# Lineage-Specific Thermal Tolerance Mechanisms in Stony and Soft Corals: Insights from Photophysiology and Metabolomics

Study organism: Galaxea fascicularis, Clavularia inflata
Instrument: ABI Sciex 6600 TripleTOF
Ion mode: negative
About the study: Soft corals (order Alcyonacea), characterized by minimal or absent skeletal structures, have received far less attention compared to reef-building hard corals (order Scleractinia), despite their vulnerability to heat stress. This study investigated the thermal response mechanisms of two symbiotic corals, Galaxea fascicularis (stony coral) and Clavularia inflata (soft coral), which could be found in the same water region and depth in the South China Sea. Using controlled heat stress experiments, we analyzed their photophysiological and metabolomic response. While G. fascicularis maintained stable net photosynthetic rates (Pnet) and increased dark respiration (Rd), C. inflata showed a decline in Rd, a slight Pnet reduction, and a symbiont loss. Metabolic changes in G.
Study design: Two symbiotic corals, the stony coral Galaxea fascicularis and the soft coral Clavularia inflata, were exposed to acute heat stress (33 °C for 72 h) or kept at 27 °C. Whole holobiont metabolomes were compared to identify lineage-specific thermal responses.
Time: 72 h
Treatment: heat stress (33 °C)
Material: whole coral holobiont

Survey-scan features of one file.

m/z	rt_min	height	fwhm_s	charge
119.976	2.44	6.4e5	4	-
105.033	2.44	6.1e5	32	-
665.395	2.44	5.7e5	6	-
124.052	2.46	3.2e6	65	-
122.036	2.46	3.1e6	88	-
780.556	2.46	9.2e5	3	-
183.067	2.46	8.0e5	30	-
132.020	2.46	6.4e5	26	-
796.587	2.47	4.5e6	5	1
853.609	2.47	4.2e6	5	-
535.305	2.47	3.2e6	17	1
725.512	2.47	1.4e6	3	-
125.036	2.47	1.1e6	40	-
927.512	2.47	5.9e5	9	-
870.623	2.48	7.3e6	4	1
856.601	2.48	2.4e6	5	-
481.293	2.48	1.1e6	14	-
639.379	2.48	8.2e5	16	-
189.006	2.48	4.9e5	10	-
113.024	2.49	5.7e6	30	-
900.596	2.49	1.8e6	3	1
840.575	2.49	1.3e6	4	-
250.095	2.49	1.3e6	4	-
839.588	2.49	1.1e6	3	-
770.196	2.49	8.9e5	4	-
219.977	2.49	8.4e5	12	-
453.265	2.49	8.4e5	8	-
695.043	2.49	8.4e5	7	-
203.982	2.49	8.1e5	9	-
310.116	2.49	7.2e5	3	-
577.242	2.49	7.1e5	4	-
80.034	2.49	6.5e5	29	-
492.207	2.49	5.8e5	5	-
319.155	2.49	5.8e5	11	-
796.513	2.50	3.9e6	3	1
826.560	2.50	1.4e6	5	-
194.982	2.50	1.0e6	13	-
289.181	2.50	1.0e6	27	-
193.087	2.50	9.7e5	15	-
154.947	2.50	8.7e5	32	-
497.325	2.50	8.6e5	18	-
601.269	2.50	7.1e5	3	-
631.473	2.50	7.1e5	3	-
87.009	2.51	5.8e6	54	-
97.029	2.51	4.3e6	67	-
812.582	2.51	3.7e6	6	1
559.474	2.51	2.3e6	5	1
1085.551	2.51	1.8e6	7	1
798.567	2.51	1.2e6	3	-
132.057	2.51	1.1e6	48	-
561.488	2.51	7.8e5	5	-
587.505	2.51	7.6e5	6	-
714.023	2.51	7.6e5	5	-
712.026	2.51	6.6e5	6	-
212.057	2.51	5.4e5	9	-
79.030	2.52	9.7e6	32	-
141.017	2.52	6.0e6	33	-
886.619	2.52	4.2e6	5	1
869.603	2.52	3.0e6	5	-
547.474	2.52	1.2e6	5	-
148.040	2.52	1.2e6	19	-
200.057	2.52	1.1e6	10	-
141.004	2.52	1.0e6	11	-
741.508	2.52	9.6e5	4	-
238.990	2.52	9.0e5	12	-
121.041	2.52	6.0e5	30	-
301.217	2.53	6.9e6	15	1
725.211	2.53	6.8e6	11	1
581.300	2.53	3.7e6	11	1
118.041	2.53	2.2e6	100	-
810.564	2.53	1.8e6	6	1
107.025	2.53	1.7e6	91	-
183.016	2.53	1.4e6	8	-
549.489	2.53	1.3e6	5	-
872.602	2.53	1.1e6	4	-
469.294	2.53	1.1e6	11	-
124.002	2.53	1.0e6	21	-
863.495	2.53	1.0e6	5	-
796.550	2.53	9.6e5	3	-
713.024	2.53	8.8e5	7	2
561.178	2.53	8.6e5	11	-
246.008	2.53	8.4e5	18	-
155.021	2.53	8.1e5	10	-
708.195	2.53	7.6e5	9	-
692.201	2.53	7.3e5	9	-
140.047	2.53	7.0e5	17	-
855.586	2.53	5.8e5	4	-
787.513	2.53	5.6e5	8	-
521.289	2.54	2.3e6	13	-
943.543	2.54	1.2e6	8	-
858.584	2.54	1.2e6	3	-
533.458	2.54	1.1e6	6	-
519.442	2.54	1.0e6	5	-
281.089	2.54	8.6e5	3	-
283.029	2.54	8.3e5	8	-
696.043	2.54	7.5e5	8	-
867.588	2.54	7.4e5	4	-
379.125	2.54	7.0e5	7	-
539.250	2.54	7.0e5	11	-
483.309	2.54	6.6e5	8	-
169.087	2.54	6.1e5	7	-
172.026	2.54	5.6e5	5	-
954.529	2.54	5.4e5	8	-
342.265	2.56	3.5e6	3	-
168.015	2.56	2.7e6	15	-
521.458	2.56	2.3e6	6	-
97.041	2.56	1.8e6	48	-
535.473	2.56	1.8e6	6	1
311.296	2.56	1.6e6	7	-
865.509	2.56	1.4e6	5	-
551.505	2.56	1.4e6	7	1
734.550	2.56	1.2e6	5	-
759.172	2.56	1.1e6	3	-
96.057	2.56	1.0e6	30	-
839.494	2.56	8.6e5	7	-
565.521	2.56	8.1e5	8	-
563.505	2.56	6.2e5	3	-
305.088	2.56	6.1e5	3	-
103.004	2.56	6.0e5	17	-
120.032	2.56	5.8e5	37	-
929.527	2.57	9.7e6	9	1
673.344	2.57	7.7e6	10	1
275.202	2.57	7.3e6	12	1
627.285	2.57	5.1e6	12	1
129.056	2.57	3.2e6	10	-
991.566	2.57	2.3e6	4	1
780.520	2.57	2.1e6	5	1
989.550	2.57	2.1e6	9	1
202.987	2.57	1.5e6	12	-
522.462	2.57	1.4e6	5	-
74.025	2.57	1.3e6	65	-
783.217	2.57	1.2e6	4	-
581.458	2.57	1.1e6	3	-
174.002	2.57	1.1e6	10	-
785.552	2.57	1.0e6	5	-
681.185	2.57	8.6e5	3	-
1012.525	2.57	6.7e5	3	-
269.249	2.57	6.0e5	7	-
299.006	2.57	5.8e5	9	-
169.995	2.57	5.4e5	7	-
175.051	2.57	5.3e5	8	-
523.474	2.58	4.4e6	6	1
537.489	2.58	4.3e6	5	1
558.287	2.58	3.3e6	11	-
283.264	2.58	3.1e6	38	-
655.334	2.58	2.3e6	11	1
637.279	2.58	1.7e6	5	-
937.586	2.58	1.5e6	5	-
187.010	2.58	1.4e6	13	-
374.992	2.58	1.2e6	10	-
195.103	2.58	1.2e6	15	-
203.030	2.58	1.1e6	11	-
377.246	2.58	1.0e6	7	-
360.017	2.58	8.6e5	8	-
188.005	2.58	7.2e5	11	-
491.411	2.58	7.1e5	3	-
152.047	2.58	7.0e5	28	-
73.029	2.58	6.4e5	17	-
159.015	2.58	6.3e5	11	-
677.374	2.58	5.9e5	7	-
911.573	2.58	5.6e5	6	-
509.458	2.59	8.0e6	4	1
171.103	2.59	4.3e6	7	1
199.988	2.59	3.8e6	13	-
186.008	2.59	3.2e6	13	-
185.010	2.59	2.9e6	15	-
798.528	2.59	2.9e6	13	1
240.028	2.59	2.7e6	10	-
493.426	2.59	2.7e6	5	1
507.442	2.59	2.5e6	5	1
166.995	2.59	2.2e6	13	-
1013.541	2.59	1.8e6	8	1
1009.590	2.59	1.4e6	3	-
505.427	2.59	1.3e6	4	-
975.552	2.59	1.2e6	5	-
189.980	2.59	1.1e6	11	-
671.329	2.59	1.0e6	8	-
341.999	2.59	9.2e5	8	-
449.231	2.59	8.7e5	15	-
653.253	2.59	8.3e5	4	-
465.299	2.59	8.1e5	9	-
164.047	2.59	6.7e5	11	-
903.617	2.59	6.3e5	4	-
397.135	2.60	8.5e6	11	1
254.070	2.60	7.1e6	4	-
110.036	2.60	6.9e6	94	-
236.992	2.60	5.1e6	14	1
495.442	2.60	4.9e6	6	1
415.146	2.60	3.9e6	11	1
96.960	2.60	3.0e6	5	-
194.050	2.60	3.0e6	4	-
237.055	2.60	2.4e6	4	-
681.349	2.60	2.3e6	11	-
467.411	2.60	2.1e6	5	-
242.071	2.60	1.8e6	5	-
174.993	2.60	1.8e6	12	-
483.274	2.60	1.7e6	23	-
225.055	2.60	1.3e6	4	-
220.996	2.60	1.2e6	12	-
344.039	2.60	1.0e6	8	-
